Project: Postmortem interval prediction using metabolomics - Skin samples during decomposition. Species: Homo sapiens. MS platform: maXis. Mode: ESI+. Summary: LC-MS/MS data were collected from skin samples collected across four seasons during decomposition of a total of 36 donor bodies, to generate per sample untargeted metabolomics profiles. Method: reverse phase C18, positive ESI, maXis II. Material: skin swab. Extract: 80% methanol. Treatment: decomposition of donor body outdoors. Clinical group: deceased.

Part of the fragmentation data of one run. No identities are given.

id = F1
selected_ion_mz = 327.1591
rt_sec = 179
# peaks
99.029 ... 35
107.024 ... 30
134.068 ... 27
137.054 ... 72
137.097 ... 29
163.074 ... 66
163.103 ... 56
177.088 ... 28
179.101 ... 36
195.082 ... 26
199.047 ... 27
204.106 ... 44
209.080 ... 34
229.084 ... 36
231.085 ... 26
241.089 ... 29
247.063 ... 30
257.098 ... 39
263.080 ... 31
267.171 ... 37
268.144 ... 29
285.108 ... 25
287.084 ... 30
296.132 ... 29
301.128 ... 26
309.044 ... 27
325.184 ... 100
325.232 ... 39

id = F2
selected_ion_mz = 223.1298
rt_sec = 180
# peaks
98.105 ... 4
101.075 ... 1
121.097 ... 5
148.093 ... 2
149.077 ... 5
157.054 ... 6
171.924 ... 3
178.117 ... 6
179.004 ... 8
179.094 ... 5
179.147 ... 5
185.042 ... 7
200.965 ... 7
205.119 ... 9
207.137 ... 6
223.129 ... 100

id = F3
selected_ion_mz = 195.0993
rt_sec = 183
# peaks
97.026 ... 10
133.091 ... 7
160.988 ... 12
179.102 ... 12
195.099 ... 100

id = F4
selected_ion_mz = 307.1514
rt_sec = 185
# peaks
97.099 ... 3
133.087 ... 4
153.094 ... 2
167.068 ... 3
171.115 ... 3
175.093 ... 3
179.092 ... 3
184.113 ... 2
188.077 ... 3
189.087 ... 3
192.089 ... 3
212.979 ... 2
217.105 ... 3
223.105 ... 3
228.162 ... 4
242.206 ... 4
245.046 ... 5
250.990 ... 6
253.133 ... 3
263.055 ... 5
263.085 ... 3
289.106 ... 3
289.154 ... 3
290.137 ... 4
305.036 ... 4
305.085 ... 3
305.137 ... 14
307.147 ... 100

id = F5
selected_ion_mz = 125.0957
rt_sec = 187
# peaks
81.059 ... 6
97.100 ... 14
102.965 ... 8
107.087 ... 15
125.098 ... 100

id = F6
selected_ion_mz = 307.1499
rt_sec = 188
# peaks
105.038 ... 2
107.085 ... 2
121.050 ... 3
127.077 ... 3
139.043 ... 3
148.034 ... 2
149.058 ... 3
161.064 ... 3
165.012 ... 3
166.113 ... 2
186.061 ... 2
187.068 ... 3
207.118 ... 3
227.064 ... 2
239.005 ... 3
239.116 ... 2
247.120 ... 2
263.057 ... 3
265.127 ... 3
272.866 ... 3
286.086 ... 2
289.107 ... 6
289.144 ... 3
291.106 ... 2
294.054 ... 2
305.104 ... 2
305.137 ... 10
307.150 ... 100

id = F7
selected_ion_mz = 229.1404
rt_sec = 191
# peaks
109.099 ... 8
136.040 ... 4
165.130 ... 6
168.104 ... 6
186.116 ... 12
187.086 ... 3
193.070 ... 4
197.029 ... 7
200.079 ... 8
210.176 ... 3
211.096 ... 14
212.205 ... 15
213.112 ... 9
227.099 ... 7
227.129 ... 9
229.142 ... 100

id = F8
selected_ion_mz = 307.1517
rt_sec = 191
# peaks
107.062 ... 4
108.079 ... 4
120.086 ... 5
123.087 ... 3
127.053 ... 3
127.118 ... 4
160.992 ... 4
163.150 ... 5
167.082 ... 3
177.123 ... 4
181.050 ... 3
182.051 ... 3
195.057 ... 3
197.074 ... 4
201.077 ... 3
215.026 ... 3
225.162 ... 6
233.112 ... 4
243.151 ... 3
250.099 ... 3
263.062 ... 5
273.198 ... 3
277.161 ... 3
287.086 ... 3
291.149 ... 3
305.090 ... 5
305.123 ... 6
307.153 ... 100

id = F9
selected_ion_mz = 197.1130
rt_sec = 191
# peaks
97.967 ... 6
113.960 ... 10
154.080 ... 9
161.102 ... 17
173.018 ... 12
181.100 ... 6
181.124 ... 14
197.112 ... 100

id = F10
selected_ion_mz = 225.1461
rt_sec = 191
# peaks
99.047 ... 4
110.105 ... 5
121.089 ... 4
121.106 ... 11
125.066 ... 5
137.069 ... 1
139.077 ... 4
163.083 ... 5
163.147 ... 3
165.133 ... 4
171.074 ... 3
172.051 ... 4
173.097 ... 7
177.005 ... 4
179.128 ... 5
180.135 ... 2
181.126 ... 3
183.143 ... 4
185.122 ... 8
191.048 ... 4
191.115 ... 3
206.129 ... 4
207.091 ... 4
207.126 ... 10
223.056 ... 2
225.143 ... 100

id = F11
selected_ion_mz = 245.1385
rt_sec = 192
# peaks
100.089 ... 5
112.992 ... 7
121.094 ... 22
130.122 ... 7
139.091 ... 5
139.119 ... 5
157.099 ... 7
163.118 ... 7
170.947 ... 3
181.126 ... 11
191.103 ... 4
198.197 ... 12
200.195 ... 8
203.044 ... 5
209.100 ... 9
227.125 ... 37
228.107 ... 9
228.133 ... 6
228.225 ... 2
228.285 ... 2
245.142 ... 100

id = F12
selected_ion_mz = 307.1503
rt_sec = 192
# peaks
125.098 ... 7
127.045 ... 10
133.042 ... 10
140.116 ... 7
149.048 ... 7
177.087 ... 9
185.103 ... 8
193.031 ... 12
202.986 ... 7
207.115 ... 9
211.106 ... 7
221.059 ... 6
229.078 ... 9
231.132 ... 10
245.039 ... 7
247.068 ... 6
248.107 ... 7
253.119 ... 5
265.171 ... 7
273.192 ... 5
282.977 ... 7
289.103 ... 5
289.138 ... 7
291.101 ... 7
291.167 ... 7
291.200 ... 13
305.133 ... 11
307.147 ... 100

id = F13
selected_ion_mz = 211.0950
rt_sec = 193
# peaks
95.090 ... 16
104.983 ... 18
105.028 ... 16
106.042 ... 12
108.974 ... 14
131.033 ... 10
137.039 ... 19
148.941 ... 10
149.040 ... 19
149.062 ... 100
150.069 ... 22
160.984 ... 13
165.050 ... 12
177.128 ... 14
181.153 ... 9
183.082 ... 13
192.116 ... 14
193.119 ... 11
193.150 ... 11
195.150 ... 13
197.000 ... 12

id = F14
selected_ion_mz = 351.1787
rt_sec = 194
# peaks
90.978 ... 7
101.059 ... 7
123.117 ... 6
153.131 ... 6
159.115 ... 6
167.009 ... 6
167.070 ... 7
177.110 ... 9
182.018 ... 7
191.108 ... 6
192.072 ... 5
211.095 ... 6
215.135 ... 6
223.119 ... 7
262.108 ... 6
276.130 ... 7
277.133 ... 6
293.149 ... 7
294.035 ... 7
302.085 ... 7
304.185 ... 6
331.176 ... 7
332.230 ... 13
333.103 ... 6
333.158 ... 15
333.257 ... 6
349.175 ... 19
351.180 ... 100

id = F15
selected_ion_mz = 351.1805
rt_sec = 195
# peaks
109.068 ... 13
121.069 ... 17
129.051 ... 10
149.061 ... 12
160.985 ... 12
169.085 ... 8
191.136 ... 9
197.109 ... 10
203.061 ... 10
209.123 ... 11
212.107 ... 9
212.978 ... 8
230.034 ... 9
253.037 ... 9
273.105 ... 13
275.081 ... 15
283.034 ... 10
293.990 ... 8
296.231 ... 10
299.107 ... 10
324.037 ... 8
324.061 ... 13
327.981 ... 9
333.175 ... 11
334.171 ... 11
349.080 ... 20
349.147 ... 22
351.179 ... 100

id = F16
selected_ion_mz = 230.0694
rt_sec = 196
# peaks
96.917 ... 3
100.990 ... 5
105.034 ... 100
106.035 ... 16
144.933 ... 5
144.996 ... 5
145.018 ... 9
149.023 ... 4
149.056 ... 19
150.032 ... 6
150.064 ... 24
160.990 ... 20
163.027 ... 15
178.999 ... 17
179.996 ... 5
181.032 ... 6
197.010 ... 22
207.053 ... 22
211.092 ... 11
211.132 ... 4
212.044 ... 6
212.074 ... 10
212.101 ... 33
213.099 ... 5
214.986 ... 5
215.023 ... 73
216.029 ... 4
225.034 ... 4

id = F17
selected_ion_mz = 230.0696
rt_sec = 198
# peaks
101.047 ... 4
105.033 ... 78
106.039 ... 39
118.990 ... 12
121.987 ... 18
136.996 ... 11
145.020 ... 16
149.055 ... 23
150.029 ... 15
150.062 ... 74
151.074 ... 13
160.992 ... 35
163.028 ... 11
164.016 ... 12
179.000 ... 55
181.021 ... 12
187.001 ... 14
197.009 ... 49
198.019 ... 11
207.050 ... 11
211.136 ... 12
212.052 ... 13
212.095 ... 38
213.086 ... 14
214.094 ... 10
215.024 ... 100
215.996 ... 6
225.064 ... 12

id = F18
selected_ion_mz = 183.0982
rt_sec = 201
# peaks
97.064 ... 13
99.080 ... 12
106.933 ... 12
123.043 ... 8
127.079 ... 6
147.946 ... 4
155.103 ... 10
156.138 ... 34
159.966 ... 12
160.969 ... 13
161.086 ... 11
165.051 ... 10
165.098 ... 8
166.137 ... 8
183.100 ... 100

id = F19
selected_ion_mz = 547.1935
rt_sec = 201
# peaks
233.073 ... 16
233.117 ... 1
234.075 ... 1
305.138 ... 2
307.181 ... 1
335.175 ... 6
336.164 ... 2
337.104 ... 100
338.041 ... 2
338.108 ... 13
339.102 ... 3
339.162 ... 1
339.192 ... 1
340.343 ... 1
365.135 ... 1
545.201 ... 2

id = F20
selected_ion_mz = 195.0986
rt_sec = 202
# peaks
123.115 ... 6
129.982 ... 5
135.076 ... 7
149.137 ... 6
153.088 ... 6
163.075 ... 9
179.110 ... 12
195.102 ... 100

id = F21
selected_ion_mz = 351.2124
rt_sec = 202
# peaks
99.038 ... 4
105.029 ... 8
109.061 ... 3
112.089 ... 3
150.053 ... 4
165.064 ... 4
181.053 ... 4
181.104 ... 4
207.139 ... 3
208.094 ... 3
209.075 ... 6
227.138 ... 3
234.052 ... 3
235.085 ... 7
263.092 ... 3
289.234 ... 6
291.134 ... 3
294.136 ... 4
306.094 ... 4
317.225 ... 3
333.208 ... 7
334.202 ... 3
335.202 ... 4
335.235 ... 3
341.771 ... 4
349.107 ... 3
349.155 ... 8
351.210 ... 100

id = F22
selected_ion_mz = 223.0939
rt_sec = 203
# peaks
91.056 ... 1
97.070 ... 1
99.044 ... 1
105.031 ... 2
113.061 ... 1
119.078 ... 1
137.091 ... 1
145.096 ... 1
147.061 ... 1
151.010 ... 1
152.088 ... 1
159.941 ... 1
165.080 ... 2
176.111 ... 1
177.939 ... 1
177.982 ... 1
181.040 ... 1
182.068 ... 1
187.126 ... 1
189.126 ... 1
193.108 ... 1
195.149 ... 1
203.076 ... 1
207.131 ... 1
214.772 ... 1
221.008 ... 1
223.092 ... 100

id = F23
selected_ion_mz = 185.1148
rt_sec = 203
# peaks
107.074 ... 2
114.961 ... 8
139.074 ... 4
154.070 ... 8
157.119 ... 9
163.118 ... 18
167.071 ... 10
178.996 ... 7
181.138 ... 19
185.113 ... 100

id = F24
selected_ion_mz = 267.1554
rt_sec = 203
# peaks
119.054 ... 7
121.126 ... 2
123.047 ... 5
135.080 ... 5
139.059 ... 8
151.114 ... 5
161.100 ... 3
173.101 ... 5
177.087 ... 4
183.085 ... 3
189.170 ... 4
191.039 ... 4
205.188 ... 7
207.134 ... 4
208.147 ... 5
208.175 ... 6
209.122 ... 5
239.735 ... 3
248.206 ... 3
249.093 ... 9
249.189 ... 4
251.139 ... 3
251.163 ... 3
257.073 ... 2
265.109 ... 5
265.149 ... 5
267.155 ... 100

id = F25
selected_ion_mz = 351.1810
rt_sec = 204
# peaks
101.058 ... 13
123.077 ... 13
136.060 ... 13
167.116 ... 16
173.085 ... 14
176.069 ... 20
189.057 ... 20
201.053 ... 14
202.063 ... 19
233.111 ... 15
235.091 ... 100
236.094 ... 23
241.121 ... 12
271.086 ... 14
273.144 ... 12
277.101 ... 22
287.011 ... 14
289.149 ... 22
293.142 ... 21
294.126 ... 18
307.223 ... 15
315.207 ... 12
318.118 ... 18
333.196 ... 40
335.148 ... 14
349.033 ... 16
349.168 ... 66
349.198 ... 29

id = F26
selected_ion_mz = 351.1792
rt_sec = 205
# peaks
99.045 ... 4
110.073 ... 3
123.041 ... 3
135.080 ... 3
149.053 ... 3
153.096 ... 3
174.002 ... 4
191.062 ... 5
233.051 ... 3
235.036 ... 5
235.093 ... 52
249.067 ... 4
251.136 ... 3
262.103 ... 4
274.146 ... 3
277.101 ... 6
293.136 ... 16
297.161 ... 3
299.172 ... 4
307.156 ... 5
314.168 ... 4
332.224 ... 8
334.998 ... 4
349.096 ... 4
349.140 ... 5
349.179 ... 8
349.211 ... 9
351.181 ... 100

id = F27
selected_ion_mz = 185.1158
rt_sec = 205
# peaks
105.070 ... 4
122.105 ... 4
123.126 ... 6
163.110 ... 5
166.104 ... 5
166.993 ... 5
167.109 ... 4
174.078 ... 7
179.111 ... 5
181.128 ... 6
181.937 ... 4
185.114 ... 100

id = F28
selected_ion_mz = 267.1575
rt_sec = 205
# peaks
95.085 ... 6
107.089 ... 4
113.053 ... 5
115.082 ... 5
160.992 ... 6
163.081 ... 4
165.047 ... 7
175.113 ... 6
189.093 ... 5
191.085 ... 3
197.007 ... 4
206.086 ... 4
207.105 ... 6
211.134 ... 5
215.032 ... 5
215.144 ... 3
227.077 ... 5
231.133 ... 7
232.109 ... 4
235.042 ... 6
246.098 ... 3
249.060 ... 5
249.127 ... 6
254.081 ... 5
261.049 ... 4
263.052 ... 4
265.131 ... 9
267.154 ... 100

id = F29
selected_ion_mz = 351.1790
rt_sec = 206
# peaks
101.064 ... 3
109.069 ... 3
137.061 ... 3
156.081 ... 3
192.074 ... 3
209.071 ... 4
217.107 ... 4
235.094 ... 53
236.097 ... 11
251.081 ... 5
251.126 ... 4
277.066 ... 3
277.092 ... 7
291.172 ... 3
293.088 ... 3
293.138 ... 19
305.051 ... 4
307.143 ... 5
315.191 ... 3
332.169 ... 3
332.226 ... 9
333.224 ... 4
334.187 ... 3
349.082 ... 4
349.125 ... 3
349.159 ... 4
349.202 ... 10
351.178 ... 100

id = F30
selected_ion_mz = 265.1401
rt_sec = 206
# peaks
84.044 ... 49
109.104 ... 80
125.872 ... 39
140.101 ... 96
149.023 ... 54
151.074 ... 74
165.032 ... 86
179.036 ... 80
179.097 ... 67
181.049 ... 37
191.096 ... 63
207.109 ... 84
209.162 ... 91
223.088 ... 96
228.111 ... 70
231.166 ... 100
246.091 ... 61
246.165 ... 39
249.150 ... 54
249.199 ... 87
259.307 ... 51
261.001 ... 73
261.246 ... 27

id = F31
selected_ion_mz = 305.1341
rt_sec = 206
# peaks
123.066 ... 71
137.055 ... 56
143.071 ... 61
160.994 ... 94
161.015 ... 18
179.995 ... 53
181.125 ... 89
183.095 ... 51
187.008 ... 47
203.094 ... 100
214.132 ... 73
229.105 ... 61
236.113 ... 87
255.074 ... 68
258.802 ... 21
263.167 ... 47
268.034 ... 21
269.176 ... 42
271.101 ... 56
278.033 ... 59
279.204 ... 40
283.029 ... 79
292.792 ... 27
293.119 ... 58
301.065 ... 53
302.178 ... 65
303.118 ... 53
303.153 ... 79

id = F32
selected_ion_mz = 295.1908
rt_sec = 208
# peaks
93.030 ... 100
95.086 ... 55
104.036 ... 80
113.057 ... 84
117.072 ... 53
123.046 ... 62
133.070 ... 54
137.129 ... 82
143.111 ... 65
148.122 ... 68
149.137 ... 62
160.990 ... 79
163.019 ... 63
167.128 ... 54
182.085 ... 77
194.105 ... 54
208.118 ... 68
215.033 ... 90
219.059 ... 51
251.221 ... 51
277.179 ... 86
278.071 ... 60
278.175 ... 99
279.167 ... 51
283.057 ... 80
284.042 ... 64
285.062 ... 55
293.120 ... 76

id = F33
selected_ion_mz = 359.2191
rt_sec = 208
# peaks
99.027 ... 8
99.051 ... 7
105.036 ... 45
109.067 ... 9
125.089 ... 19
133.085 ... 6
159.103 ... 9
163.035 ... 12
163.074 ... 100
164.075 ... 13
165.086 ... 8
189.133 ... 7
196.074 ... 6
202.094 ... 7
255.096 ... 7
286.082 ... 7
299.123 ... 11
302.195 ... 6
303.132 ... 7
305.154 ... 7
305.177 ... 8
307.148 ... 9
321.149 ... 6
339.177 ... 15
343.115 ... 24
343.159 ... 9
357.144 ... 6
357.193 ... 12

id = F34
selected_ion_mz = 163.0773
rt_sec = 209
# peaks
91.053 ... 10
105.031 ... 21
107.070 ... 7
133.100 ... 9
163.075 ... 100

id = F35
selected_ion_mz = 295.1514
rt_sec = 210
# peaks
97.070 ... 11
105.073 ... 43
122.093 ... 10
134.100 ... 10
139.082 ... 13
149.097 ... 14
160.025 ... 10
164.088 ... 11
167.111 ... 9
169.124 ... 12
175.136 ... 14
180.116 ... 11
183.113 ... 12
194.105 ... 11
196.013 ... 12
211.130 ... 15
213.113 ... 12
223.172 ... 12
233.074 ... 9
237.109 ... 15
239.111 ... 10
243.028 ... 12
257.154 ... 12
259.077 ... 16
273.065 ... 17
277.140 ... 29
293.103 ... 22
295.151 ... 100

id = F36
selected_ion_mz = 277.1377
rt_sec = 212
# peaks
109.058 ... 56
109.101 ... 29
121.065 ... 81
123.060 ... 69
149.055 ... 59
154.049 ... 76
172.065 ... 47
183.024 ... 100
187.091 ... 54
197.147 ... 91
211.060 ... 54
215.017 ... 63
217.122 ... 53
223.144 ... 71
233.142 ... 67
235.064 ... 56
241.082 ... 89
241.135 ... 66
243.046 ... 33
247.054 ... 51
255.102 ... 57
257.001 ... 51
259.052 ... 53
259.172 ... 54
260.108 ... 40
267.053 ... 59

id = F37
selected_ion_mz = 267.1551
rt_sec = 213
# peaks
101.055 ... 5
123.038 ... 2
129.055 ... 4
141.088 ... 4
151.059 ... 5
157.101 ... 4
165.093 ... 3
167.039 ... 3
183.105 ... 5
189.101 ... 3
206.105 ... 3
209.203 ... 6
213.129 ... 4
225.165 ... 4
227.079 ... 4
231.145 ... 3
239.231 ... 5
248.131 ... 6
249.144 ... 9
249.171 ... 4
250.317 ... 2
254.083 ... 4
265.134 ... 4
267.156 ... 100

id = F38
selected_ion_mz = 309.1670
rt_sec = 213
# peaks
81.076 ... 4
139.110 ... 4
141.086 ... 4
143.098 ... 5
149.063 ... 5
150.103 ... 4
167.027 ... 7
182.943 ... 6
209.127 ... 6
223.171 ... 3
243.031 ... 3
249.131 ... 4
255.174 ... 10
260.169 ... 4
275.140 ... 4
275.184 ... 3
287.156 ... 4
289.123 ... 5
291.213 ... 5
292.215 ... 5
293.105 ... 5
293.175 ... 4
293.217 ... 4
307.101 ... 5
307.157 ... 14
307.213 ... 5
307.235 ... 4
309.166 ... 100

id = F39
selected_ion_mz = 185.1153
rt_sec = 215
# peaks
85.028 ... 6
105.057 ... 9
121.098 ... 6
127.092 ... 6
163.113 ... 32
166.074 ... 4
167.102 ... 14
181.122 ... 8
185.115 ... 100

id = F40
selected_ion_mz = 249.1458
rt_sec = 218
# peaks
85.053 ... 8
106.071 ... 6
109.105 ... 3
125.077 ... 12
150.087 ... 4
172.069 ... 1
182.212 ... 2
195.011 ... 4
209.123 ... 7
212.190 ... 8
213.119 ... 7
213.172 ... 6
231.130 ... 6
246.110 ... 7
247.242 ... 6
249.145 ... 100

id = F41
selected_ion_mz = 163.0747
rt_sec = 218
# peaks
89.121 ... 4
100.988 ... 7
104.890 ... 9
105.014 ... 15
105.028 ... 20
107.070 ... 35
131.040 ... 8
145.109 ... 8
163.078 ... 100

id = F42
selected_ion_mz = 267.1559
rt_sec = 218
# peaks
111.090 ... 8
121.030 ... 7
129.048 ... 5
131.073 ... 5
133.024 ... 6
141.082 ... 6
145.109 ... 5
147.116 ... 5
151.102 ... 9
151.127 ... 7
163.109 ... 7
179.088 ... 5
193.114 ... 5
201.054 ... 4
203.119 ... 4
213.070 ... 5
219.139 ... 5
221.106 ... 7
231.148 ... 7
248.164 ... 5
249.158 ... 9
249.172 ... 9
250.146 ... 5
250.171 ... 5
251.097 ... 5
265.141 ... 9
265.230 ... 4
267.156 ... 100

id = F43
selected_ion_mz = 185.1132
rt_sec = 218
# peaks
98.058 ... 8
99.080 ... 11
113.026 ... 7
143.963 ... 7
163.092 ... 8
163.115 ... 29
167.109 ... 4
170.042 ... 7
181.126 ... 19
185.115 ... 100

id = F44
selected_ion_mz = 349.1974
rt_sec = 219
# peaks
87.041 ... 36
92.031 ... 35
95.084 ... 34
105.036 ... 52
125.090 ... 32
155.059 ... 35
163.077 ... 34
165.047 ... 39
191.115 ... 40
203.108 ... 33
208.058 ... 44
211.122 ... 38
224.107 ... 89
233.154 ... 37
234.064 ... 36
247.090 ... 33
247.123 ... 43
249.084 ... 36
253.198 ... 48
261.138 ... 36
287.148 ... 32
289.119 ... 37
294.197 ... 49
321.205 ... 34
330.150 ... 42
333.291 ... 35
347.117 ... 46
347.175 ... 100

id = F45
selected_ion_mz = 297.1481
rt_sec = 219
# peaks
91.060 ... 27
105.072 ... 27
107.054 ... 20
123.069 ... 19
135.083 ... 23
143.100 ... 19
148.091 ... 21
155.109 ... 20
163.079 ... 25
167.146 ... 22
169.113 ... 19
171.085 ... 18
175.108 ... 20
177.092 ... 25
177.129 ... 26
179.066 ... 19
183.118 ... 18
188.067 ... 22
211.171 ... 22
221.112 ... 17
225.077 ... 17
233.157 ... 31
263.173 ... 18
263.229 ... 30
279.197 ... 39
280.189 ... 28
295.149 ... 18
297.145 ... 100

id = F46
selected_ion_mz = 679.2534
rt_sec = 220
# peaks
97.068 ... 5
147.121 ... 3
213.943 ... 3
327.179 ... 6
335.088 ... 3
337.042 ... 4
337.102 ... 63
338.070 ... 5
338.107 ... 7
361.126 ... 3
363.097 ... 3
364.178 ... 3
364.993 ... 3
365.133 ... 100
366.131 ... 27
367.083 ... 3
367.133 ... 4
367.158 ... 4
367.202 ... 3
367.217 ... 4
373.153 ... 3
375.139 ... 4
375.176 ... 6
377.193 ... 3
455.195 ... 3
573.335 ... 3
585.253 ... 3
677.379 ... 4

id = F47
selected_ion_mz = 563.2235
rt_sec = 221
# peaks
105.070 ... 6
115.039 ... 5
116.077 ... 5
143.098 ... 6
219.081 ... 6
232.125 ... 6
233.093 ... 5
249.066 ... 7
249.109 ... 78
250.049 ... 5
250.109 ... 14
251.132 ... 7
279.149 ... 5
291.174 ... 5
335.141 ... 6
335.177 ... 6
337.105 ... 100
337.186 ... 6
337.212 ... 13
338.098 ... 27
339.177 ... 6
359.090 ... 5
365.138 ... 21
395.116 ... 6
507.358 ... 5
528.284 ... 6
547.285 ... 7
561.311 ... 5

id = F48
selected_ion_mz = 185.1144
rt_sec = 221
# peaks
105.030 ... 7
107.084 ... 6
132.959 ... 5
145.101 ... 11
155.963 ... 1
157.147 ... 7
159.964 ... 5
160.960 ... 4
161.949 ... 8
163.112 ... 18
167.031 ... 7
179.104 ... 5
181.093 ... 10
181.946 ... 3
185.115 ... 100

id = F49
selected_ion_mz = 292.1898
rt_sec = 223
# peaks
97.068 ... 14
105.043 ... 11
105.070 ... 20
132.082 ... 25
135.098 ... 11
143.103 ... 12
151.111 ... 15
160.999 ... 12
171.112 ... 13
178.085 ... 86
184.105 ... 12
185.125 ... 17
189.108 ... 13
191.131 ... 17
192.120 ... 11
211.064 ... 15
216.066 ... 13
219.093 ... 12
233.080 ... 29
242.086 ... 12
259.091 ... 13
264.860 ... 10
265.071 ... 10
272.101 ... 16
273.165 ... 13
275.155 ... 11
276.147 ... 11
292.187 ... 100

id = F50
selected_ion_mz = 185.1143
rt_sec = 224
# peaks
83.080 ... 12
97.061 ... 12
138.049 ... 10
163.118 ... 38
163.931 ... 4
164.154 ... 4
167.106 ... 9
181.125 ... 10
185.112 ... 100

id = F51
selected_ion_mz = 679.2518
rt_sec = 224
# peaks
78.042 ... 2
99.083 ... 3
134.106 ... 3
189.133 ... 3
209.165 ... 2
211.083 ... 3
241.047 ... 3
267.156 ... 5
291.162 ... 3
295.119 ... 3
295.193 ... 4
315.181 ... 5
335.187 ... 5
337.101 ... 55
337.189 ... 4
338.100 ... 11
339.165 ... 4
345.124 ... 3
351.202 ... 5
365.135 ... 100
365.182 ... 7
366.136 ... 26
367.137 ... 6
367.190 ... 4
367.213 ... 4
456.123 ... 3
579.236 ... 3
679.247 ... 4
